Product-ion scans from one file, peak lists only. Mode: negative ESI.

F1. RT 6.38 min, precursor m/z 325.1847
325.1846, 999 | 183.0114, 21 | 91.3175, 34

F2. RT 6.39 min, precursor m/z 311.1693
311.1691, 999 | 235.7399, 10 | 221.0890, 8 | 183.0122, 11 | 122.1458, 8

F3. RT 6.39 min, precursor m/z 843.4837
745.5051, 382 | 460.7275, 83 | 361.9455, 80 | 343.2796, 77 | 281.2495, 884 | 253.2178, 999 | 96.9599, 303 | 79.9429, 64

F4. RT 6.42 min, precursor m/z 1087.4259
1043.7059, 55 | 789.8690, 59 | 493.0465, 50 | 460.4284, 49 | 443.9391, 51 | 387.3873, 58 | 314.9042, 118 | 225.1680, 46 | 216.9286, 999 | 198.9181, 574 | 96.9695, 354 | 78.9585, 192 | 76.8765, 38

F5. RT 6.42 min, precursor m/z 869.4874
771.5161, 170 | 659.5192, 120 | 535.6687, 29 | 194.9467, 109 | 176.9364, 134 | 107.8830, 27 | 96.9697, 999 | 78.9588, 290 | 66.0381, 20

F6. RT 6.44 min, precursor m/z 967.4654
771.5060, 450 | 659.5157, 150 | 641.0669, 26 | 498.1681, 28 | 401.6590, 29 | 194.9458, 63 | 176.9366, 102 | 126.9303, 23 | 104.9559, 30 | 96.9696, 999 | 78.9586, 237

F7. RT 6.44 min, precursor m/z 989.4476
846.5153, 39 | 731.3127, 30 | 523.2270, 34 | 333.7756, 33 | 216.9286, 999 | 198.9183, 576 | 141.8255, 29 | 96.9696, 456 | 93.9966, 25 | 82.0687, 23 | 78.9588, 206 | 75.9544, 28

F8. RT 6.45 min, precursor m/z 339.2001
339.2002, 999 | 248.9946, 28 | 207.9019, 25 | 170.9710, 25 | 150.8918, 28 | 89.0556, 22

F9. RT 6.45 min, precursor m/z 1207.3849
1163.8334, 142 | 921.3516, 129 | 739.8628, 171 | 540.4222, 119 | 522.9357, 132 | 517.5963, 124 | 400.8556, 138 | 399.2344, 115 | 336.8871, 986 | 318.8761, 999 | 300.8670, 832 | 216.9294, 156 | 181.1360, 134 | 146.9502, 107 | 99.0003, 109 | 96.9696, 176

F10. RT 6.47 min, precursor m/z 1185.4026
997.2427, 114 | 852.3010, 112 | 485.4341, 94 | 387.1653, 85 | 314.9049, 107 | 216.9288, 999 | 198.9174, 649 | 96.9697, 345

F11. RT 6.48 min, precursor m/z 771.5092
771.5088, 22 | 683.1027, 16 | 659.5186, 81 | 459.3808, 12 | 251.9991, 13 | 168.0427, 20 | 159.9189, 14 | 130.0197, 11 | 96.9697, 999 | 78.9587, 280

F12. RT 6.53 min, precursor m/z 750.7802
471.9653, 110 | 456.8481, 999 | 438.8349, 495 | 420.8250, 631 | 224.0499, 89 | 216.9280, 155 | 194.9463, 139 | 176.9369, 136 | 96.9697, 399 | 52.9120, 76

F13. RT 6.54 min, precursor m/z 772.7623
528.1671, 122 | 478.8267, 163 | 460.8190, 549 | 442.8064, 638 | 424.7968, 209 | 308.2677, 768 | 307.2643, 630 | 282.2514, 187 | 281.2481, 652 | 280.2354, 272 | 279.2326, 689 | 277.2176, 164 | 254.2202, 486 | 253.2178, 737 | 194.9475, 119 | 96.9695, 999 | 91.0778, 107 | 78.9585, 214

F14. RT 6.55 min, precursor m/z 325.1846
325.1847, 999 | 183.0127, 17 | 119.8975, 10 | 59.0258, 8 | 54.9737, 7

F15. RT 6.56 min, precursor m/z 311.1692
311.1691, 999 | 215.9782, 8 | 212.0517, 8 | 198.2031, 9 | 197.8210, 8 | 183.0122, 16 | 136.0018, 8 | 71.9999, 8

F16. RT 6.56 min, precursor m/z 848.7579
791.1708, 305 | 631.6851, 323 | 456.8499, 999 | 419.9366, 324 | 330.9745, 384 | 207.8977, 307 | 96.9695, 709

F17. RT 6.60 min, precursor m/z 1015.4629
957.7126, 85 | 759.5598, 116 | 462.5627, 82 | 216.9287, 999 | 198.9177, 545 | 175.8137, 76 | 108.0821, 66 | 96.9696, 508 | 78.9587, 150

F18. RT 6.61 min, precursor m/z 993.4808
797.5217, 444 | 685.5223, 130 | 654.4879, 42 | 565.0425, 50 | 278.9527, 39 | 268.8872, 47 | 240.2959, 39 | 197.8790, 38 | 194.9468, 157 | 176.9361, 155 | 96.9696, 999 | 78.9588, 259

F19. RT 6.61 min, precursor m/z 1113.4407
974.2538, 42 | 945.9483, 40 | 609.2339, 39 | 596.1769, 41 | 497.0100, 38 | 314.9053, 70 | 216.9285, 999 | 198.9181, 543 | 96.9695, 376 | 78.9589, 172

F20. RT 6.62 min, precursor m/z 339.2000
339.2002, 999 | 279.1276, 28 | 212.8769, 26 | 90.9327, 24

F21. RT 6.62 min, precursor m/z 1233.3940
1174.6484, 115 | 685.8376, 124 | 645.6035, 103 | 391.3987, 98 | 362.8377, 107 | 336.8880, 919 | 318.8750, 999 | 309.8076, 108 | 300.8657, 846 | 216.9283, 450 | 198.9187, 106 | 124.0747, 91 | 96.9695, 173

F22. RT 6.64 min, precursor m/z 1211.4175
917.4960, 166 | 879.7568, 124 | 291.8342, 140 | 216.9279, 999 | 198.9183, 645 | 96.9697, 280 | 90.8786, 110 | 90.8635, 107

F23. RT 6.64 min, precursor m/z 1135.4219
598.9197, 179 | 564.3946, 176 | 548.4238, 196 | 537.2566, 173 | 522.2930, 182 | 336.8891, 622 | 318.8749, 989 | 300.8656, 999 | 216.9280, 329 | 198.9180, 229 | 96.9696, 273 | 78.9590, 224

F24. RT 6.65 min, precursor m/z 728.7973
659.0512, 239 | 590.9968, 231 | 530.1523, 245 | 447.7354, 254 | 434.8640, 999

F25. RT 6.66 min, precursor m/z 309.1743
309.1749, 999 | 222.5720, 31 | 121.4521, 28 | 116.7803, 32 | 113.3460, 27 | 96.9602, 69 | 91.3240, 59

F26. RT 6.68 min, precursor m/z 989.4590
771.5222, 625 | 576.1855, 120 | 291.7966, 113 | 281.2487, 999 | 279.2344, 826

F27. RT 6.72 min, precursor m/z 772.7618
541.0108, 11 | 478.8300, 16 | 460.8187, 15 | 442.8067, 38 | 424.7950, 11 | 308.2676, 51 | 307.2646, 77 | 283.2552, 43 | 282.2766, 15 | 282.2523, 726 | 281.2489, 984 | 280.2366, 741 | 279.2332, 999 | 267.9871, 10 | 254.2209, 50 | 253.2172, 102 | 152.9963, 42 | 96.9701, 13

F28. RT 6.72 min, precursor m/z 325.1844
325.1846, 999 | 188.1983, 8 | 183.0120, 18 | 141.8707, 9

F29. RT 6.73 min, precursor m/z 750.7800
690.5089, 143 | 617.2829, 104 | 610.9604, 110 | 543.6564, 135 | 456.8463, 999 | 438.8381, 247 | 420.8264, 515 | 336.8914, 149 | 253.2177, 187 | 228.2048, 175 | 227.2016, 164 | 216.9282, 150 | 194.9471, 182 | 192.9637, 102 | 145.8829, 97 | 137.0454, 107 | 107.9023, 89 | 96.9696, 405 | 80.9574, 97

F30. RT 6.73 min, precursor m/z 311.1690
311.1690, 999 | 262.8814, 8 | 244.1071, 8 | 183.0122, 35 | 168.9885, 9 | 146.1496, 8 | 81.9776, 8 | 72.1043, 7

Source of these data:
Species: Homo sapiens
Acquired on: Thermo Q Exactive Orbitrap
Preparation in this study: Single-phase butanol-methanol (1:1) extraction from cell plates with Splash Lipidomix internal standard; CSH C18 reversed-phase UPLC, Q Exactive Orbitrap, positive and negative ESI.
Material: LNCaP AI cells
Method: negative polarity, reversed-phase C18
Strain: LNCaP AI
Extract: butanol-methanol (1:1)
Run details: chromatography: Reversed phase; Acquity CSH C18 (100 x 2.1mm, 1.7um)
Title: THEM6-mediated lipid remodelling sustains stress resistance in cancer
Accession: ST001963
